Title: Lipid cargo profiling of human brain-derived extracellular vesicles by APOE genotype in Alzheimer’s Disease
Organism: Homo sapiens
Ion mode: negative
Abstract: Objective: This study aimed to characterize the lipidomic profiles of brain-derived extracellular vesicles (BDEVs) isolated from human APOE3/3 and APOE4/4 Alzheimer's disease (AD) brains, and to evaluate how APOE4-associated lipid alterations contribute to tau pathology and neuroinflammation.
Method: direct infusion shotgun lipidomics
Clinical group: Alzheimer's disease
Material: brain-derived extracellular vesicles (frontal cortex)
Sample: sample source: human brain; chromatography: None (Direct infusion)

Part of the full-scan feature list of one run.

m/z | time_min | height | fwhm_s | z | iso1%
595.890 | 0.17 | 8.1e4 | 12 | - | -
872.641 | 0.18 | 7.7e4 | 24 | - | -
866.660 | 0.18 | 7.4e4 | 13 | - | -
740.539 | 0.18 | 6.0e4 | 5 | - | -
558.315 | 0.20 | 7.5e4 | 7 | - | -
740.013 | 0.20 | 7.2e4 | 11 | - | -
608.322 | 0.20 | 6.0e4 | 7 | - | -
810.495 | 0.21 | 7.3e4 | 8 | - | -
830.630 | 0.21 | 7.1e4 | 10 | - | -
811.570 | 0.21 | 6.8e4 | 10 | - | -
851.529 | 0.22 | 6.8e4 | 3 | - | -
627.533 | 0.22 | 6.6e4 | 7 | - | -
611.097 | 0.22 | 6.5e4 | 5 | - | -
601.324 | 0.23 | 7.4e4 | 20 | - | -
838.598 | 0.23 | 8.1e4 | 4 | - | -
809.533 | 0.23 | 6.9e4 | 11 | - | -
868.609 | 0.23 | 6.8e4 | 25 | - | -
918.544 | 0.24 | 5.8e4 | 4 | - | -
818.550 | 0.26 | 7.4e4 | 9 | - | -
890.535 | 0.26 | 6.3e4 | 9 | - | -
899.512 | 0.26 | 6.1e4 | 10 | - | -
902.547 | 0.27 | 7.7e4 | 31 | - | -
943.806 | 0.27 | 7.5e4 | 15 | - | -
880.537 | 0.27 | 6.9e4 | 4 | - | -
947.516 | 0.27 | 6.3e4 | 4 | - | -
684.946 | 0.27 | 6.3e4 | 4 | - | -
601.461 | 0.27 | 5.8e4 | 4 | - | -
698.472 | 0.28 | 8.0e4 | 8 | - | -
769.573 | 0.28 | 7.3e4 | 15 | - | -
860.532 | 0.28 | 6.6e4 | 6 | - | -
660.555 | 0.28 | 6.5e4 | 7 | - | -
581.435 | 0.28 | 5.0e4 | 6 | - | -
752.537 | 0.29 | 7.6e4 | 4 | - | -
828.539 | 0.29 | 6.9e4 | 14 | - | -
552.959 | 0.29 | 6.0e4 | 16 | - | -
914.506 | 0.29 | 5.5e4 | 8 | - | -
634.949 | 0.30 | 7.3e4 | 8 | - | -
887.658 | 0.30 | 5.9e4 | 5 | - | -
765.553 | 0.30 | 7.6e4 | 9 | - | -
602.530 | 0.30 | 6.6e4 | 3 | - | -
